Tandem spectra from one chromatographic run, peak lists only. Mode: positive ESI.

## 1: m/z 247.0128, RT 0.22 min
peak_list = [(132.0656, 7), (160.0604, 7), (175.0316, 3), (176.0227, 3), (184.9991, 2), (194.0048, 6), (195.0214, 7), (195.9838, 2), (203.0102, 45), (205.0064, 3), (212.0155, 38), (213.0163, 2), (213.9947, 5), (221.0200, 3), (222.9999, 27), (232.0052, 100), (233.0048, 11), (234.0016, 3), (236.9972, 6), (239.9939, 3), (241.0112, 12), (241.9902, 7)]

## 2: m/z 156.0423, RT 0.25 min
peak_list = [(74.0966, 17), (75.0998, 1), (96.9217, 1), (96.9686, 2), (98.9189, 1), (110.0713, 4), (112.0522, 1), (130.0630, 12), (131.0665, 1), (156.0421, 100)]

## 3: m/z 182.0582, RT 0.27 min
peak_list = [(100.1120, 2), (125.0210, 12), (136.0758, 1), (140.0683, 1), (182.0578, 100)]

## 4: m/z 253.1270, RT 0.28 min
peak_list = [(74.0967, 2), (80.9479, 100), (82.9449, 2), (90.9767, 1), (112.8957, 4), (135.0029, 4), (138.0526, 1), (138.9066, 10), (140.0683, 30), (141.0719, 2), (196.8650, 3), (196.8788, 1)]

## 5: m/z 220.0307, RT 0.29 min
peak_list = [(62.9826, 3), (72.0814, 2), (80.9479, 7), (82.9450, 14), (83.0218, 4), (84.0818, 2), (84.9605, 2), (85.0293, 2), (90.9766, 12), (104.1070, 16), (120.0045, 3), (132.9873, 4), (144.1020, 39), (145.1058, 6), (159.0504, 5), (160.0344, 5), (162.0134, 3), (162.0501, 100), (163.0543, 6), (164.0294, 9), (177.0612, 10), (203.0533, 19)]

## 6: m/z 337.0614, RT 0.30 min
peak_list = [(62.9821, 3), (96.9217, 2), (103.9842, 1), (132.0033, 15), (138.0527, 7), (146.0189, 5), (160.0343, 3), (164.0292, 3), (175.0455, 8), (178.0087, 5), (203.0768, 13), (204.0244, 27), (205.0276, 2), (217.0559, 6), (221.0872, 6), (233.0506, 6), (235.0665, 2), (247.0661, 6), (261.0454, 3), (279.0556, 15), (280.0590, 2), (337.0612, 100)]

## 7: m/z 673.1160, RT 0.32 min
peak_list = [(96.9218, 2), (112.8957, 4), (132.0031, 3), (138.0530, 2), (199.9908, 8), (203.0763, 4), (204.0244, 10), (217.0555, 2), (221.0872, 2), (233.0502, 2), (247.0662, 4), (255.0323, 2), (279.0556, 5), (315.0790, 66), (316.0826, 8), (337.0615, 100), (338.0647, 13), (339.0660, 2), (359.0440, 4), (381.0255, 35), (382.0292, 5), (673.1164, 6)]

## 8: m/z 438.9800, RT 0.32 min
peak_list = [(62.9820, 3), (80.9480, 4), (82.9457, 1), (96.9217, 3), (132.0673, 1), (135.0031, 4), (150.9773, 2), (154.9691, 10), (160.0600, 4), (162.0502, 2), (164.9302, 2), (191.0423, 1), (199.9908, 5), (234.9817, 3), (255.0360, 1), (258.9799, 4), (293.0977, 3), (335.0244, 1), (381.0252, 12), (382.0323, 2), (403.0075, 100), (404.0108, 11)]

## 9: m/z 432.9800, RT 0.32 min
peak_list = [(80.9479, 6), (82.9457, 3), (96.9227, 2), (112.8970, 2), (132.0048, 1), (135.0030, 11), (140.0701, 3), (154.9707, 1), (203.0793, 2), (204.0241, 5), (215.9678, 3), (269.0522, 2), (279.0611, 2), (315.0805, 4), (337.0224, 1), (337.0612, 37), (338.9261, 1), (359.0436, 7), (375.0173, 3), (396.9990, 100), (398.0025, 12), (398.9984, 6)]

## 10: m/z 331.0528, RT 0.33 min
peak_list = [(56.9652, 5), (80.9481, 3), (82.9457, 2), (96.9226, 2), (125.1087, 2), (164.0256, 2), (164.9306, 6), (181.0676, 2), (199.0756, 4), (200.0260, 1), (203.0554, 1), (211.0693, 4), (217.0893, 2), (225.0544, 11), (243.0649, 13), (261.0754, 3), (269.0443, 6), (287.0544, 16), (287.1251, 2), (288.0629, 1), (305.0650, 6), (331.0530, 100)]

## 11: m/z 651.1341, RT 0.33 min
peak_list = [(182.0423, 2), (199.9909, 2), (204.0244, 2), (255.0332, 1), (257.0738, 2), (269.0479, 6), (287.0579, 3), (301.0375, 1), (315.0790, 100), (316.0824, 14), (317.0849, 1), (337.0608, 1), (359.0436, 50), (360.0468, 6)]

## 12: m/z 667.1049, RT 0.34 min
peak_list = [(112.8965, 1), (176.0684, 1), (285.0267, 2), (303.0323, 2), (315.0295, 1), (315.0439, 2), (315.0790, 54), (316.0824, 6), (331.0532, 16), (332.0619, 2), (337.0667, 2), (353.0358, 3), (359.0496, 2), (375.0155, 100), (376.0191, 12), (377.0171, 5), (381.0330, 1), (403.0144, 2)]

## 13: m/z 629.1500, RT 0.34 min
peak_list = [(132.0032, 2), (138.0526, 1), (175.0451, 1), (203.0767, 3), (204.0243, 6), (217.0553, 1), (221.0871, 2), (233.0509, 1), (247.0660, 2), (279.0555, 3), (315.0788, 13), (316.0825, 2), (337.0611, 100), (338.0644, 12), (339.0680, 1)]

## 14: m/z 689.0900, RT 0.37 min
peak_list = [(112.8968, 2), (160.1059, 2), (176.0678, 6), (182.0440, 3), (257.0762, 3), (315.0453, 5), (315.0789, 100), (316.0883, 9), (316.1404, 3), (331.0557, 7), (337.0665, 10), (353.0353, 89), (354.0443, 10), (355.0401, 4), (359.0475, 3), (375.0204, 2), (381.0266, 2), (396.9979, 46), (398.0036, 2), (403.0147, 2)]

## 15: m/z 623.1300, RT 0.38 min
peak_list = [(112.8965, 2), (176.0674, 2), (199.0773, 4), (217.0880, 1), (225.0549, 15), (243.0650, 20), (244.0697, 1), (257.0779, 6), (261.0526, 1), (261.0795, 5), (269.0444, 9), (287.0543, 35), (288.0622, 2), (305.0642, 17), (315.0833, 7), (331.0443, 100), (332.0475, 13), (334.0237, 1), (337.0650, 2), (349.0616, 6), (357.6657, 1), (503.1853, 1)]

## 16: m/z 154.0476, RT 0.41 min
peak_list = [(56.9656, 3), (67.0545, 4), (72.9380, 6), (74.0973, 4), (83.0493, 5), (83.0613, 4), (86.0608, 2), (90.9485, 3), (95.0605, 6), (95.0863, 3), (109.1025, 3), (110.0713, 100), (111.0453, 3), (113.9651, 13), (121.0410, 2), (126.0560, 2), (130.0186, 3), (130.9823, 5), (131.0126, 4), (131.9744, 8), (140.0182, 3), (154.0491, 28)]

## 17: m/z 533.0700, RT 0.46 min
peak_list = [(158.9603, 4), (181.9526, 3), (196.9762, 5), (207.9933, 5), (210.0532, 12), (222.0471, 14), (222.9566, 5), (236.9713, 6), (238.0048, 6), (239.0122, 12), (240.0563, 4), (251.9840, 13), (264.9882, 47), (265.9945, 4), (280.0130, 4), (281.9923, 5), (324.0006, 100), (325.0095, 18), (353.0322, 5), (367.9915, 30), (369.0020, 10), (369.1118, 20)]

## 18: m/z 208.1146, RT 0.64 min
peak_list = [(84.9597, 38), (94.0660, 5), (102.9712, 9), (120.0822, 7), (120.9819, 4), (125.9878, 6), (143.9969, 12), (146.0600, 8), (147.0655, 6), (148.0661, 9), (148.1140, 5), (162.0931, 5), (174.9854, 9), (184.9694, 29), (185.9303, 5), (186.9654, 8), (190.0765, 17), (191.0812, 4), (192.0683, 4), (192.1044, 2), (203.9383, 14), (208.1142, 100)]

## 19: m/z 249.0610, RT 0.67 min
peak_list = [(116.0715, 2), (117.9887, 2), (137.0620, 1), (141.9283, 1), (146.0617, 2), (154.8382, 1), (185.9302, 3), (188.0726, 4), (197.2096, 1), (203.9388, 10), (208.9471, 10), (222.0462, 1), (226.9545, 21), (230.1407, 3), (249.0607, 100)]

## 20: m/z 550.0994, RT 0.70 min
peak_list = [(112.0998, 7), (144.0822, 1), (146.0602, 16), (147.0652, 1), (159.0931, 2), (188.0708, 100), (189.0742, 13), (205.0973, 34), (206.1034, 2), (219.1952, 1), (249.0645, 2), (302.0187, 7), (346.0154, 6), (347.0208, 2), (411.9915, 1), (542.8815, 1)]

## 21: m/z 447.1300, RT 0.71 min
peak_list = [(56.9656, 3), (96.9854, 3), (188.0723, 5), (192.0351, 3), (215.0514, 4), (217.0679, 14), (220.0295, 3), (235.0767, 6), (249.0649, 4), (261.0290, 5), (261.0539, 100), (262.0604, 12), (279.0691, 35), (394.0022, 3), (402.1161, 4), (414.8115, 3)]

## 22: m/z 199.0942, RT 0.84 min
peak_list = [(55.9348, 12), (70.9587, 4), (74.0966, 31), (88.9684, 13), (90.9474, 6), (100.0757, 11), (107.9504, 7), (114.9716, 6), (125.0026, 8), (125.9610, 13), (128.9507, 73), (135.9455, 25), (146.9613, 57), (153.9559, 15), (155.9768, 4), (158.0045, 4), (158.9610, 24), (176.9820, 39), (177.9565, 5), (182.1206, 4), (194.9913, 9), (199.0941, 100)]

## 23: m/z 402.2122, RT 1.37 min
peak_list = [(81.0707, 8), (95.8960, 4), (97.9928, 5), (123.1181, 34), (145.0517, 21), (202.1073, 100), (203.1121, 7), (215.8821, 5), (224.0325, 22), (226.8799, 6), (402.2108, 51)]

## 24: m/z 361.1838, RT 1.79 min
peak_list = [(57.0708, 6), (80.0685, 4), (86.0968, 6), (131.8648, 5), (199.0459, 5), (257.0198, 5), (361.1826, 100)]

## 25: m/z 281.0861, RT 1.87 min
peak_list = [(68.0496, 4), (92.0493, 24), (93.0525, 10), (94.0651, 2), (95.0602, 3), (108.0443, 43), (109.0478, 16), (110.0599, 3), (122.0712, 6), (124.0870, 89), (125.0906, 35), (156.0112, 32), (157.0148, 31), (158.0066, 42), (159.0100, 4), (204.0437, 66), (205.0467, 72), (206.0389, 100), (207.0427, 8), (213.1135, 7), (214.1166, 9), (281.0863, 80)]

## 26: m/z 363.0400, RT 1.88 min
peak_list = [(57.0683, 3), (57.0707, 13), (73.9979, 3), (83.9668, 2), (84.9605, 3), (86.0968, 4), (91.9260, 5), (95.0911, 3), (102.0922, 3), (149.0253, 14), (180.0470, 5), (198.0569, 5), (208.0398, 27), (226.0530, 13), (279.0940, 7), (317.0433, 4), (323.0583, 6), (335.0479, 29), (353.0587, 100), (354.0627, 22), (355.0632, 3), (363.0430, 51)]

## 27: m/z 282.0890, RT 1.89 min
peak_list = [(68.0497, 3), (92.0494, 12), (93.0528, 3), (108.0443, 32), (109.0477, 9), (110.0598, 3), (122.0712, 5), (124.0870, 69), (125.0907, 17), (126.0944, 2), (156.0113, 3), (157.0147, 6), (158.0066, 46), (159.0103, 9), (204.0438, 8), (205.0469, 13), (206.0389, 100), (207.0426, 19), (208.0424, 2), (213.1133, 7), (214.1165, 3), (282.0892, 35)]

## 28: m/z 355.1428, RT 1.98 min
peak_list = [(56.9656, 18), (72.0813, 3), (95.0862, 4), (110.0721, 4), (129.1040, 4), (197.0508, 4), (215.0591, 100), (216.0640, 9), (233.0695, 65), (308.9038, 6), (313.0398, 4), (314.8813, 4), (337.1363, 22), (355.1457, 7)]

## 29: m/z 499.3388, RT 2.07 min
peak_list = [(100.0770, 25), (102.0928, 71), (103.0959, 4), (123.1179, 4), (124.0780, 2), (142.0875, 3), (173.0950, 3), (173.2179, 2), (198.1525, 100), (199.1559, 12), (250.3070, 2), (261.8716, 2), (311.7802, 2), (371.7396, 3), (372.3490, 2), (432.4467, 2), (499.3384, 32)]

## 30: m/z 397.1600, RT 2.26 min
peak_list = [(70.0658, 1), (337.8388, 1), (361.1892, 3), (374.0908, 1), (397.1599, 100)]

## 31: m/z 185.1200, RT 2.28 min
peak_list = [(55.9348, 20), (84.9597, 100), (85.0285, 6), (88.0224, 8), (90.9476, 10), (102.9702, 25), (105.9347, 13), (116.9972, 7), (117.9796, 11), (120.9809, 12), (123.9454, 18), (128.9507, 16), (135.0078, 7), (135.9471, 9), (143.9968, 15), (146.9613, 12), (153.9560, 6), (162.0072, 16), (163.0023, 13), (163.9401, 27), (175.0314, 10), (181.9535, 16)]

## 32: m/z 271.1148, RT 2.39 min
peak_list = [(271.1144, 100)]

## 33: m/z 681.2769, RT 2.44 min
peak_list = [(101.0238, 6), (110.0724, 9), (152.0706, 100), (153.0760, 6), (159.0929, 6), (224.1091, 11), (266.1209, 20), (267.1122, 48), (268.1196, 6), (282.9750, 5), (284.1311, 24), (285.1276, 88), (286.1317, 22), (301.1564, 10), (411.1619, 11), (429.1652, 89), (430.1753, 24), (543.4697, 7)]

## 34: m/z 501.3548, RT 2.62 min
peak_list = [(50.9968, 2), (71.0729, 2), (77.0161, 2), (84.0811, 4), (102.0913, 100), (103.0954, 4), (118.0871, 9), (123.1180, 11), (180.0274, 2), (395.0424, 3), (501.3529, 48)]

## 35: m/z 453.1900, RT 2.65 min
peak_list = [(70.0657, 7), (115.0398, 10), (291.1008, 13), (413.2708, 9), (453.1857, 100)]

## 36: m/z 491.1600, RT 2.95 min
peak_list = [(89.0601, 6), (133.0871, 5), (140.0211, 4), (202.1089, 4), (288.7606, 4), (491.1597, 100)]

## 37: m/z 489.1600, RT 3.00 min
peak_list = [(58.7455, 4), (69.1218, 5), (73.1925, 5), (143.4489, 6), (285.5070, 6), (312.9819, 6), (314.2564, 6), (489.1631, 100)]

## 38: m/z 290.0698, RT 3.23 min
peak_list = [(56.9656, 17), (60.9707, 3), (84.0733, 3), (95.0863, 6), (119.0863, 4), (171.0452, 5), (183.2170, 5), (201.0549, 57), (202.0602, 7), (204.0763, 5), (233.1160, 5), (241.0771, 6), (249.0455, 4), (255.0140, 4), (267.0533, 100), (268.0588, 9), (275.2753, 4), (283.9572, 4), (285.0639, 67), (286.0713, 10)]

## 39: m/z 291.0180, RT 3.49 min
peak_list = [(55.9348, 16), (123.1182, 3), (132.0658, 45), (133.0650, 100), (134.0697, 4), (160.0605, 68), (167.9881, 3), (179.9884, 3), (183.0146, 11), (194.0058, 12), (210.0004, 16), (223.9800, 3), (224.0167, 14), (224.0395, 8), (225.0449, 7), (228.0113, 12), (237.9961, 3), (243.0573, 3), (268.0020, 31), (268.0302, 2), (269.0098, 8), (286.0120, 16)]

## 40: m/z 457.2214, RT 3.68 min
peak_list = [(59.0498, 9), (81.0707, 6), (84.0817, 6), (89.0605, 5), (123.1182, 7), (131.0717, 9), (133.0662, 6), (142.9393, 13), (202.1096, 8), (457.2195, 100)]

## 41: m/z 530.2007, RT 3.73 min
peak_list = [(56.9655, 3), (154.9321, 13), (172.9427, 42), (190.9533, 36), (195.9587, 31), (208.9667, 2), (213.9691, 26), (327.1622, 7), (345.1737, 9), (363.1835, 7), (407.1189, 14), (408.1333, 3), (425.1296, 34), (426.1329, 8), (427.1397, 2), (443.0561, 3), (443.1409, 100), (444.1441, 26), (445.1489, 8), (448.1534, 3), (466.1594, 6), (484.1751, 3)]

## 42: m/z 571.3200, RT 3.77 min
peak_list = [(65.9002, 6), (74.9833, 6), (104.1078, 11), (145.0515, 11), (184.0758, 32), (186.8804, 9), (202.1077, 100), (203.1120, 10), (443.1483, 12)]

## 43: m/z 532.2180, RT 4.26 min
peak_list = [(50.9529, 5), (56.9655, 11), (154.9332, 11), (172.9427, 88), (184.0757, 28), (190.9537, 80), (195.9587, 100), (213.9693, 92), (260.3219, 7), (365.2040, 9), (407.1397, 7), (427.1507, 47), (428.1574, 10), (445.1573, 48), (486.1889, 10)]

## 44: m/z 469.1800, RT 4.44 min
peak_list = [(68.9273, 30), (81.0704, 45), (137.0970, 33), (140.0687, 100), (295.2318, 37)]

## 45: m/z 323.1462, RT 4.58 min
peak_list = [(57.0343, 42), (57.0705, 71), (67.0550, 35), (69.0705, 43), (81.0703, 89), (87.0449, 43), (95.0861, 96), (109.1021, 48), (251.1277, 97), (267.1261, 43), (289.1154, 100), (304.1383, 99), (305.1461, 58)]

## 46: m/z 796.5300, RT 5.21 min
peak_list = [(57.0709, 6), (60.0818, 2), (86.0975, 12), (87.0451, 4), (87.1009, 1), (89.0608, 12), (104.1083, 2), (121.0665, 2), (125.0017, 4), (131.0723, 1), (133.0880, 8), (146.9841, 2), (147.0828, 1), (165.0936, 1), (177.1151, 2), (184.0766, 100), (185.0800, 10), (186.0811, 2), (233.1942, 2), (277.2208, 3)]

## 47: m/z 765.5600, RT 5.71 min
peak_list = [(57.0339, 1), (57.0703, 4), (60.0811, 2), (67.0545, 2), (69.0337, 1), (69.0701, 1), (71.0857, 3), (81.0700, 2), (85.1012, 2), (86.0964, 20), (93.0699, 1), (95.0854, 2), (124.9998, 5), (146.9818, 16), (184.0734, 100), (185.0769, 4), (279.2678, 1), (707.4977, 2)]

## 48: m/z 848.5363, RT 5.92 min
peak_list = [(57.0703, 2), (69.9645, 1), (81.0704, 3), (86.0964, 34), (95.0859, 2), (104.1081, 1), (125.0010, 2), (146.9817, 45), (184.0733, 100), (597.4971, 6), (598.4914, 2), (647.3196, 2), (721.4869, 2), (780.5509, 2)]

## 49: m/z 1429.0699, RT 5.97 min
peak_list = [(57.0705, 3), (67.0549, 3), (71.0736, 3), (81.0703, 3), (85.1018, 3), (86.0964, 66), (87.1008, 3), (95.0861, 3), (123.1184, 2), (146.9817, 100), (184.0761, 16), (245.1646, 3), (432.9283, 3), (468.8448, 3), (505.3542, 3), (649.5176, 17), (650.5250, 8), (773.5169, 5), (774.5252, 3), (780.0496, 3), (832.5939, 10), (882.5186, 3)]

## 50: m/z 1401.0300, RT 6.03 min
peak_list = [(57.0710, 3), (86.0965, 45), (95.0865, 4), (99.9645, 4), (116.0738, 4), (146.9818, 100), (184.0753, 8), (313.2773, 4), (377.9781, 3), (619.7790, 5), (621.4940, 21), (622.4866, 8), (804.5552, 9), (842.6201, 4)]

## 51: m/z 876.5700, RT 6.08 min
peak_list = [(67.0549, 2), (69.0704, 1), (81.0705, 2), (86.0963, 23), (95.0863, 3), (104.1077, 1), (125.0004, 2), (146.9817, 32), (184.0733, 100), (185.0792, 5), (207.0925, 1), (227.9100, 1), (430.2605, 1), (515.8539, 1), (567.6123, 1), (625.5259, 3), (808.5801, 2)]

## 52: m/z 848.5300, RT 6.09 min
peak_list = [(57.0706, 3), (67.0549, 4), (69.0705, 2), (70.0655, 2), (71.0862, 2), (81.0706, 4), (85.1019, 2), (86.0964, 50), (95.0861, 3), (109.1019, 2), (125.0012, 3), (146.9818, 85), (184.0733, 100), (185.0783, 4), (237.9180, 2), (304.1796, 2), (575.5145, 8), (589.4981, 2), (597.4973, 12), (598.4952, 3), (780.5626, 9)]

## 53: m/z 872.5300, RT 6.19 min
peak_list = [(57.0706, 5), (58.9492, 2), (67.0547, 3), (71.0735, 2), (71.0862, 3), (81.0703, 4), (83.0863, 3), (85.1021, 2), (86.0964, 52), (87.1003, 3), (91.0548, 2), (95.0859, 3), (146.9818, 100), (184.0733, 36), (217.0645, 2), (218.8015, 2), (226.2060, 2), (599.5128, 2), (621.4833, 18), (622.4996, 4), (745.4918, 4), (804.5602, 4)]

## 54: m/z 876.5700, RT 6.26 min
peak_list = [(50.9449, 1), (66.9017, 1), (69.0705, 2), (77.9145, 1), (81.0705, 2), (83.0861, 2), (86.0964, 36), (98.1232, 2), (109.1022, 2), (146.9817, 54), (155.1878, 2), (184.0734, 100), (185.0788, 4), (234.8293, 2), (625.5258, 3), (808.5874, 2)]

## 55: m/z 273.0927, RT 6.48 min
peak_list = [(54.9796, 3), (55.0323, 2), (63.0081, 2), (70.9257, 2), (227.0953, 3), (240.9428, 3), (252.0199, 3), (273.0938, 100)]

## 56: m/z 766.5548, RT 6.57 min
peak_list = [(57.0706, 1), (60.0812, 2), (71.0863, 1), (81.0707, 2), (86.0964, 15), (95.0863, 1), (104.1078, 1), (124.9998, 4), (146.9818, 10), (184.0734, 100), (185.0770, 3), (583.4797, 1)]

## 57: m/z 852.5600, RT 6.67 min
peak_list = [(60.0815, 3), (71.0863, 4), (72.0022, 3), (78.9117, 3), (81.0707, 3), (85.0603, 3), (85.1028, 3), (86.0965, 58), (127.9633, 3), (146.9820, 61), (184.0734, 100), (185.0785, 5), (447.3495, 4), (724.5009, 4), (826.6151, 3)]

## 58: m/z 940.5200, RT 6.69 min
peak_list = [(57.0705, 3), (67.0549, 4), (71.0865, 4), (86.0964, 56), (95.0862, 4), (128.8576, 3), (141.8393, 4), (146.9818, 100), (184.0756, 5), (234.8156, 4), (329.2296, 4), (621.4962, 16), (622.4984, 15), (741.8730, 4), (745.4927, 6), (804.5558, 7)]

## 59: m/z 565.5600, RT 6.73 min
peak_list = [(60.0290, 2), (70.9531, 2), (80.0474, 2), (184.0125, 2), (232.0625, 2), (281.2939, 26), (282.2498, 5), (282.2829, 100), (283.2817, 25), (299.3043, 21), (300.3128, 4), (309.3253, 32), (310.3147, 99), (311.3124, 29), (327.3358, 24), (328.3430, 4), (463.7731, 2), (565.5646, 16)]

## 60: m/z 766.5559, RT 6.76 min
peak_list = [(57.0703, 3), (60.0812, 3), (71.0863, 2), (86.0964, 14), (104.1076, 1), (124.9999, 5), (146.9818, 15), (184.0734, 100), (185.0767, 3), (583.4816, 1)]

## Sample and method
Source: Homo sapiens
MS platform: Q Exactive
Preparation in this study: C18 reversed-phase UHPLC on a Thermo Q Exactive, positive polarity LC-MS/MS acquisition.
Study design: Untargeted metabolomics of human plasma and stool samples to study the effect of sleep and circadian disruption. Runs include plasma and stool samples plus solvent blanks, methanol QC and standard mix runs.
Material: blood plasma
Method: C18 RP-UHPLC, positive mode, Q Exactive
Dataset: ONR HumanStudy
MassIVE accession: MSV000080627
